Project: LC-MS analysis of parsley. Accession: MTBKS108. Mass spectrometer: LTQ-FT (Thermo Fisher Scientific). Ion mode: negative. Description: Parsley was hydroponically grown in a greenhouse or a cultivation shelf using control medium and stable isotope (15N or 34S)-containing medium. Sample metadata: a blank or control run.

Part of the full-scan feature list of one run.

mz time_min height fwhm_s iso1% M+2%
219.8452 58.35 1.2e3 107 - -
417.2312 58.40 7.1e2 41 - -
1105.4693 58.45 1.6e3 24 - -
518.0923 58.50 9.9e2 12 - -
261.1524 58.55 1.0e3 21 - -
614.1321 58.60 1.6e3 24 - -
690.9056 58.65 1.8e3 18 - -
921.1993 58.65 9.6e2 53 - -
614.1421 58.70 1.8e3 24 - -
1381.7794 58.70 1.4e3 29 - -
305.1789 58.75 1.3e3 30 - -
614.1650 58.80 2.5e3 59 - -
552.7502 58.80 1.9e3 24 - -
1381.8342 58.80 1.5e3 15 - -
1105.4765 58.80 1.4e3 24 - -
483.7243 58.80 1.4e3 1265 - -
403.2520 58.99 1.5e3 115 - -
493.1303 58.99 9.1e2 15 - -
368.4861 59.04 9.9e2 35 - -
480.1735 59.04 9.4e2 829 - -
230.9863 59.09 1.6e3 21 - -
419.2468 59.09 1.3e3 80 - -
520.9681 59.09 7.6e2 44 - -
614.1538 59.14 2.3e3 76 - -
1105.4445 59.14 1.5e3 21 - -
394.8136 59.14 8.3e2 18 - -
303.1993 59.14 7.5e2 26 - -
450.2252 59.29 7.7e2 76 - -
1348.9418 59.34 1.4e3 12 - -
960.9711 59.34 9.0e2 463 - -
1282.9743 59.34 8.1e2 129 - -
482.4269 59.34 8.1e2 15 - -
221.8424 59.39 1.0e3 73 - -
1381.8192 59.43 1.5e3 20 - -
467.2316 59.43 1.1e3 106 - -
417.2311 59.43 8.8e2 79 - -
1105.4701 59.48 1.5e3 129 - -
325.1429 59.48 9.1e2 47 - -
611.6093 59.48 8.4e2 168 - -
425.1834 59.48 7.3e2 47 - -
435.2417 59.53 1.3e3 189 - -
403.2518 59.58 1.3e3 29 - -
690.9212 59.63 2.0e3 56 - -
552.7405 59.63 1.8e3 59 - -
502.4939 59.63 1.1e3 56 - -
345.4661 59.63 8.5e2 53 - -
394.8150 59.63 8.1e2 38 - -
368.4943 59.63 7.5e2 79 - -
1105.4479 59.68 1.5e3 41 - -
502.4850 59.68 1.2e3 50 - -
690.8970 59.68 8.0e2 23 - -
520.0897 59.68 7.8e2 94 - -
450.7897 59.68 7.3e2 472 - -
614.1358 59.78 2.4e3 18 - -
690.9081 59.78 2.1e3 21 - -
405.2677 59.78 1.9e3 127 - -
552.7237 59.78 1.8e3 21 - -
789.6051 59.78 1.4e3 38 - -
502.4785 59.78 1.2e3 15 - -
433.2259 59.78 7.8e2 32 - -
614.1430 59.82 2.0e3 32 - -
552.7298 59.82 1.8e3 38 - -
421.2624 59.82 1.8e3 120 - -
1165.9887 59.82 1.3e3 117 - -
221.8421 59.82 7.8e2 47 - -
491.1331 59.87 1.0e3 26 - -
230.9859 59.92 9.9e2 38 - -
490.9779 60.02 1.5e3 26 - -
391.2883 60.02 8.2e2 97 - -
449.3821 60.02 8.0e2 366 - -
345.4598 60.07 8.8e2 44 - -
480.4942 60.12 1.2e3 769 - -
518.0934 60.22 1.2e3 138 - -
1107.1182 60.22 9.2e2 85 - -
405.2677 60.26 1.7e3 26 - -
1381.8132 60.26 1.3e3 23 - -
502.4939 60.26 1.1e3 41 - -
453.2523 60.26 1.0e3 55 - -
345.4678 60.26 9.2e2 29 - -
407.2830 60.26 9.2e2 52 - -
325.1471 60.26 8.7e2 50 - -
368.4999 60.26 8.7e2 88 - -
614.1610 60.31 2.5e3 64 - -
690.9316 60.31 2.2e3 38 - -
552.7475 60.31 1.7e3 38 - -
789.6318 60.31 1.6e3 38 - -
921.2318 60.31 9.1e2 20 - -
394.8211 60.31 7.4e2 52 - -
221.8422 60.36 1.0e3 90 - -
1348.9412 60.46 1.2e3 15 - -
749.4297 60.51 8.7e2 692 - -
519.9650 60.51 7.9e2 135 - -
325.1539 60.51 7.7e2 44 - -
261.1528 60.56 1.4e3 32 - -
450.2256 60.60 7.1e2 67 - -
345.4707 60.65 7.3e2 50 - -
614.1722 60.70 2.0e3 32 - -
789.6477 60.70 1.3e3 32 - -
449.9441 60.70 7.7e2 270 - -
690.9435 60.80 2.0e3 41 - -
552.7615 60.80 1.4e3 35 - -
502.5105 60.80 8.9e2 35 - -
491.1328 60.99 9.0e2 58 - -
614.1409 61.04 2.4e3 26 - -
552.7293 61.04 2.0e3 32 - -
345.4579 61.04 8.7e2 35 - -
520.0902 61.04 7.5e2 70 - -
1381.8215 61.09 1.5e3 29 - -
789.6301 61.09 1.5e3 23 - -
219.8456 61.09 1.3e3 76 - -
451.0725 61.09 7.1e2 229 - -
502.4825 61.14 1.2e3 23 - -
482.4273 61.14 1.0e3 87 - -
391.2883 61.14 8.3e2 76 - -
564.2810 61.14 7.1e2 47 - -
690.9283 61.19 1.9e3 29 - -
289.1835 61.24 1.1e3 23 - -
407.2832 61.24 1.1e3 41 - -
518.0928 61.24 1.1e3 44 - -
453.2521 61.24 9.5e2 41 - -
611.6091 61.24 7.1e2 79 - -
421.2624 61.28 1.8e3 41 - -
219.8447 61.33 9.8e2 52 - -
325.1492 61.48 8.2e2 64 - -
1105.4844 61.53 1.4e3 12 - -
289.1839 61.58 1.0e3 64 - -
1348.9410 61.62 1.3e3 55 - -
690.9512 61.72 2.2e3 32 - -
614.1866 61.72 2.1e3 29 - -
502.5124 61.72 1.1e3 12 - -
750.9933 61.72 8.6e2 32 - -
303.1999 61.72 8.1e2 32 - -
425.2052 61.72 7.4e2 26 - -
467.2317 61.87 1.2e3 107 - -
690.9300 61.91 2.6e3 29 - -
421.2624 61.91 1.9e3 41 31 -
789.6335 61.91 1.6e3 20 - -
482.1039 61.91 1.4e3 1116 - -
552.7475 61.96 2.1e3 81 - -
502.4983 61.96 1.3e3 72 - -
552.7387 62.01 2.0e3 32 - -
345.4676 62.01 1.2e3 46 - -
425.1883 62.01 8.4e2 17 - -
263.2135 62.01 7.4e2 37 - -
303.1994 62.06 1.0e3 333 - -
221.8425 62.06 9.5e2 104 - -
789.6504 62.10 1.8e3 26 - -
1105.4988 62.10 1.5e3 43 - -
242.1751 62.10 1.1e3 20 - -
921.2522 62.10 9.7e2 26 - -
520.0884 62.15 1.1e3 32 - -
614.1386 62.15 7.6e2 43 - -
690.9458 62.20 2.3e3 26 - -
1129.4220 62.20 9.5e2 309 - -
552.7627 62.25 2.0e3 26 - -
552.1378 62.25 1.6e3 142 - -
407.2830 62.25 1.3e3 52 - -
1348.9420 62.30 1.5e3 37 - -
391.2882 62.30 8.8e2 69 - -
614.1608 62.39 2.5e3 34 - -
275.1682 62.39 1.5e3 159 - -
425.1928 62.39 8.6e2 66 - -
276.3778 62.39 7.8e2 20 - -
1381.8305 62.44 1.7e3 23 - -
502.5033 62.44 1.2e3 72 - -
493.1301 62.44 1.0e3 37 - -
406.9021 62.44 9.3e2 235 - -
389.2725 62.44 7.8e2 138 - -
1105.4770 62.49 1.5e3 29 - -
960.9732 62.49 8.6e2 92 - -
319.1942 62.53 1.2e3 49 - -
368.5075 62.53 1.0e3 52 - -
425.1977 62.53 1.0e3 26 - -
325.1515 62.53 8.6e2 81 - -
750.9926 62.53 7.7e2 46 - -
219.8456 62.58 1.0e3 37 - -
552.7733 62.58 9.4e2 32 - -
421.2626 62.63 2.0e3 83 - -
407.2833 62.63 1.4e3 43 - -
921.2340 62.68 1.2e3 23 - -
425.1855 62.68 1.0e3 78 - -
368.5001 62.68 9.9e2 75 - -
325.1460 62.68 9.6e2 55 - -
749.4299 62.68 9.4e2 109 - -
1107.2936 62.73 1.0e3 29 - -
482.4266 62.73 8.5e2 17 - -
1105.4604 62.77 1.5e3 46 - -
450.7898 62.77 7.8e2 234 - -
690.9031 62.82 1.6e3 9 - -
482.1034 62.82 1.1e3 17 - -
520.0884 62.82 8.4e2 40 - -
614.1531 62.92 2.6e3 55 - -
552.7371 62.92 2.1e3 32 - -
789.6200 62.92 1.8e3 26 - -
1381.8097 62.92 1.6e3 66 - -
368.4949 62.92 8.1e2 26 - -
325.1422 62.92 7.1e2 26 - -
552.7451 62.97 1.9e3 14 - -
518.0935 62.97 1.4e3 135 - -
519.9651 62.97 9.4e2 263 - -
